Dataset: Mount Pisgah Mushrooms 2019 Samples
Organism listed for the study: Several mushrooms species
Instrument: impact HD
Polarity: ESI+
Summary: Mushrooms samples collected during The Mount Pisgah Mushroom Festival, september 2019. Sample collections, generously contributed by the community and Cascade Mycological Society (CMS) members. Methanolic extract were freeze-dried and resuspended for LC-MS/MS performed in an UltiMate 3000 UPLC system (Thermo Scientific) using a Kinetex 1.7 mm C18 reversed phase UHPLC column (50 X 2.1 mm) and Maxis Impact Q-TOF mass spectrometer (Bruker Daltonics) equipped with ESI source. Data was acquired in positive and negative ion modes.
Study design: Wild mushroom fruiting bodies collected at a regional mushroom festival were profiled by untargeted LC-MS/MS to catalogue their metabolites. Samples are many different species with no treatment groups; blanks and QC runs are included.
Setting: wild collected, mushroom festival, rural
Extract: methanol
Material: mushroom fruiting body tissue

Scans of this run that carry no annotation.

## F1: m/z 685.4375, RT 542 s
[311.1325 <4%>  407.3086 <4%>  427.2857 <4%>  620.4238 <6%>  642.4754 <5%>  682.5480 <9%>  683.4354 <3%>  683.5622 <10%>  683.6346 <6%>  685.4378 <100%>]

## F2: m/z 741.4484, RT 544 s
[124.9127 <9%>  142.9257 <6%>  282.2689 <7%>  300.2803 <18%>  461.1973 <47%>  462.2033 <12%>  474.3683 <11%>  738.6265 <35%>  739.6275 <18%>  741.4464 <100%>]

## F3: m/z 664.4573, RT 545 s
[136.0383 <5%>  137.0435 <2%>  282.2705 <2%>  383.3364 <5%>  396.2062 <4%>  438.2204 <4%>  662.4863 <2%>  662.5209 <2%>  662.5651 <2%>  664.4567 <100%>]

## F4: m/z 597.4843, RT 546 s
[263.2244 <6%>  303.2240 <9%>  305.2339 <8%>  310.3045 <5%>  311.3106 <5%>  315.2172 <100%>  316.2215 <18%>  317.2348 <17%>  595.5084 <5%>  597.4919 <14%>]

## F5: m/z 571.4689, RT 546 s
[284.2806 <5%>  311.1341 <5%>  315.2182 <100%>  316.2201 <25%>  568.4783 <7%>  568.5589 <5%>  569.3165 <9%>  569.4673 <8%>  569.5649 <7%>  571.4701 <7%>]

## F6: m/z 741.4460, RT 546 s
[124.9134 <5%>  142.9263 <7%>  282.2674 <7%>  300.2807 <12%>  461.1992 <52%>  462.2041 <11%>  474.3753 <6%>  738.6249 <15%>  739.6323 <10%>  741.4468 <100%>]

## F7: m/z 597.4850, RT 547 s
[95.0599 <6%>  109.0770 <4%>  135.0930 <5%>  303.2167 <5%>  310.2982 <5%>  311.2942 <4%>  315.2185 <100%>  316.2189 <17%>  317.2333 <14%>  595.5206 <5%>]

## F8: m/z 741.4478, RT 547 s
[124.9136 <4%>  142.9260 <7%>  300.2773 <8%>  461.2000 <39%>  462.2013 <7%>  474.3741 <5%>  603.5323 <3%>  738.6263 <25%>  739.6215 <11%>  741.4464 <100%>]

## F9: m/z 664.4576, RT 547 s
[136.0389 <9%>  137.0443 <2%>  282.2685 <5%>  300.2759 <3%>  383.3329 <3%>  438.2208 <4%>  547.4687 <3%>  650.6046 <5%>  662.5104 <3%>  664.4576 <100%>]

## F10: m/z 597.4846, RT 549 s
[97.0736 <4%>  109.0762 <4%>  115.0623 <4%>  175.0150 <5%>  300.2765 <5%>  305.2302 <5%>  315.2180 <100%>  316.2239 <21%>  317.2328 <21%>  594.4874 <3%>]

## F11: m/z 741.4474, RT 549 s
[124.9136 <6%>  142.9273 <6%>  282.2653 <4%>  300.2784 <10%>  461.1993 <38%>  462.2035 <7%>  474.3760 <6%>  738.6245 <15%>  739.6281 <8%>  741.4471 <100%>]

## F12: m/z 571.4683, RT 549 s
[121.0742 <4%>  164.0621 <4%>  251.1154 <5%>  269.1276 <4%>  315.2180 <100%>  316.2209 <27%>  317.2264 <7%>  569.3040 <11%>  569.4024 <4%>  569.5715 <6%>]

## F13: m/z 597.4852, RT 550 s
[95.0589 <7%>  121.0771 <6%>  137.1099 <6%>  303.2183 <5%>  305.2350 <5%>  311.3027 <5%>  315.2185 <100%>  316.2209 <14%>  317.2350 <21%>  597.4853 <5%>]

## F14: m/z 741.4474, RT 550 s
[124.9140 <8%>  142.9260 <5%>  300.2771 <13%>  461.1989 <44%>  462.2005 <10%>  474.3741 <5%>  603.5333 <5%>  738.6269 <19%>  739.6263 <11%>  741.4469 <100%>]

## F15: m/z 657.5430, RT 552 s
[114.0305 <20%>  131.0588 <100%>  136.0395 <16%>  381.3025 <80%>  382.3032 <20%>  383.3336 <12%>  399.3131 <39%>  400.3160 <9%>  639.5319 <9%>  657.5445 <35%>]

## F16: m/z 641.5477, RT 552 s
[115.0622 <100%>  308.2453 <20%>  310.3003 <18%>  356.2128 <21%>  365.3062 <76%>  366.3102 <34%>  374.2283 <25%>  383.3201 <55%>  624.4595 <17%>  641.5461 <64%>]

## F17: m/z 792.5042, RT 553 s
[185.0242 <4%>  283.0069 <29%>  510.4800 <3%>  532.4680 <79%>  533.4714 <26%>  534.4736 <4%>  630.4473 <100%>  631.4507 <39%>  632.4534 <8%>  792.5053 <24%>]

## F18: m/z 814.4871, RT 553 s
[283.0042 <3%>  286.9786 <19%>  304.9910 <4%>  652.4318 <25%>  653.4346 <8%>  654.4351 <2%>  765.4417 <3%>  811.4900 <2%>  812.4669 <2%>  814.4866 <100%>]

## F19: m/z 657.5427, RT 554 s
[114.0309 <17%>  131.0587 <81%>  149.0729 <8%>  157.0386 <8%>  381.3040 <100%>  382.3055 <33%>  383.3309 <10%>  399.3166 <40%>  400.3167 <8%>  657.5414 <32%>]

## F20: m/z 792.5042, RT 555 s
[283.0066 <63%>  510.4851 <5%>  532.4678 <100%>  533.4714 <39%>  534.4741 <5%>  550.4799 <6%>  630.4476 <78%>  631.4493 <28%>  632.4532 <6%>  792.5040 <45%>]

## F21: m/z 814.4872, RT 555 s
[283.0062 <3%>  286.9786 <36%>  287.9804 <3%>  304.9897 <6%>  558.4814 <3%>  652.4316 <19%>  653.4288 <6%>  765.4378 <2%>  812.4708 <2%>  814.4861 <100%>]

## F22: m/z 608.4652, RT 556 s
[184.0557 <3%>  200.9351 <12%>  252.2513 <12%>  270.2677 <5%>  334.2343 <4%>  462.4622 <4%>  492.4725 <8%>  510.4839 <100%>  511.4862 <32%>  512.4924 <7%>]

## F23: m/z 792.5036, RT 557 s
[184.0540 <10%>  283.0070 <65%>  510.4871 <5%>  532.4679 <100%>  533.4705 <32%>  534.4762 <5%>  536.5021 <10%>  630.4463 <66%>  631.4492 <22%>  792.5020 <44%>]

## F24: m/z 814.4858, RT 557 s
[184.0555 <6%>  286.9784 <42%>  287.9855 <5%>  304.9893 <7%>  558.4829 <5%>  652.4306 <14%>  653.4325 <7%>  765.4349 <3%>  812.4810 <5%>  814.4844 <100%>]

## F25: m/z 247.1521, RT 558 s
[83.0322 <3%>  107.0359 <6%>  124.0638 <100%>  125.0660 <9%>  140.0651 <1%>  148.0658 <20%>  165.0925 <12%>  189.0991 <1%>  201.0489 <1%>  228.2170 <1%>]

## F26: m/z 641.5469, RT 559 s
[70.0357 <10%>  115.0625 <100%>  116.0462 <11%>  159.0562 <8%>  347.2981 <16%>  365.3078 <65%>  366.2937 <42%>  383.3185 <47%>  384.3228 <15%>  641.5481 <62%>]

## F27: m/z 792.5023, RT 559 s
[184.0542 <14%>  283.0070 <55%>  532.4688 <100%>  533.4713 <36%>  536.5009 <15%>  550.4855 <6%>  630.4499 <53%>  631.4481 <27%>  632.4539 <7%>  792.5002 <54%>]

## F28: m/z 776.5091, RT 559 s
[184.0548 <37%>  185.0222 <9%>  283.0067 <57%>  494.4892 <11%>  516.4713 <57%>  517.4747 <23%>  589.4807 <7%>  614.4512 <100%>  615.4567 <37%>  776.5106 <15%>]

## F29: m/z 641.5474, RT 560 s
[115.0624 <100%>  116.0457 <12%>  133.0749 <10%>  347.2958 <16%>  365.3078 <53%>  366.2935 <42%>  367.2972 <9%>  383.3175 <46%>  384.3203 <12%>  641.5476 <59%>]

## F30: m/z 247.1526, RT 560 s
[107.0351 <12%>  121.0564 <4%>  124.0631 <100%>  125.0668 <6%>  135.9470 <8%>  137.9485 <7%>  144.9551 <4%>  148.0671 <24%>  165.0935 <8%>  189.0954 <11%>]

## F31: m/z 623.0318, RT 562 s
[331.9461 <10%>  393.9634 <12%>  413.9698 <9%>  415.9650 <13%>  455.9825 <16%>  475.9906 <15%>  477.9847 <29%>  540.0034 <80%>  558.0153 <24%>  623.0321 <100%>]

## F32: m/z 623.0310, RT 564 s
[393.9641 <11%>  413.9689 <10%>  415.9633 <7%>  455.9829 <13%>  475.9892 <12%>  477.9863 <25%>  540.0035 <74%>  541.0065 <9%>  558.0148 <26%>  623.0311 <100%>]

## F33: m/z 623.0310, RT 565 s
[393.9624 <19%>  413.9706 <11%>  415.9665 <11%>  455.9829 <16%>  475.9889 <17%>  477.9845 <35%>  540.0031 <81%>  541.0056 <10%>  558.0135 <29%>  623.0314 <100%>]

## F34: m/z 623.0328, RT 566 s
[393.9640 <15%>  413.9713 <12%>  415.9654 <10%>  455.9825 <16%>  475.9886 <17%>  477.9855 <33%>  540.0029 <87%>  541.0098 <8%>  558.0154 <25%>  623.0311 <100%>]

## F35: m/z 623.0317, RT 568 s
[351.9498 <11%>  393.9636 <24%>  413.9713 <10%>  415.9651 <12%>  455.9804 <15%>  475.9887 <23%>  477.9840 <39%>  540.0042 <95%>  558.0141 <30%>  623.0325 <100%>]

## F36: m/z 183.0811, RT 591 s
[72.9092 <10%>  84.9331 <7%>  97.9424 <100%>  100.9071 <11%>  113.9382 <40%>  116.9482 <7%>  118.9205 <14%>  126.0328 <5%>  131.9534 <11%>  141.9359 <15%>]

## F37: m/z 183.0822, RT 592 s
[97.9429 <100%>  100.9088 <16%>  113.9400 <54%>  115.9525 <10%>  116.9483 <9%>  118.9195 <14%>  128.9141 <13%>  131.9503 <16%>  136.9315 <9%>  159.9452 <8%>]

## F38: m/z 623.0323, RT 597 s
[331.9451 <10%>  393.9622 <19%>  413.9729 <13%>  415.9663 <14%>  455.9829 <16%>  475.9901 <22%>  477.9865 <30%>  540.0046 <82%>  558.0141 <32%>  623.0312 <100%>]

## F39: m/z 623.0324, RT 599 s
[393.9622 <19%>  413.9709 <11%>  415.9662 <12%>  455.9823 <16%>  475.9899 <18%>  477.9849 <32%>  540.0039 <83%>  541.0077 <9%>  558.0153 <25%>  623.0320 <100%>]
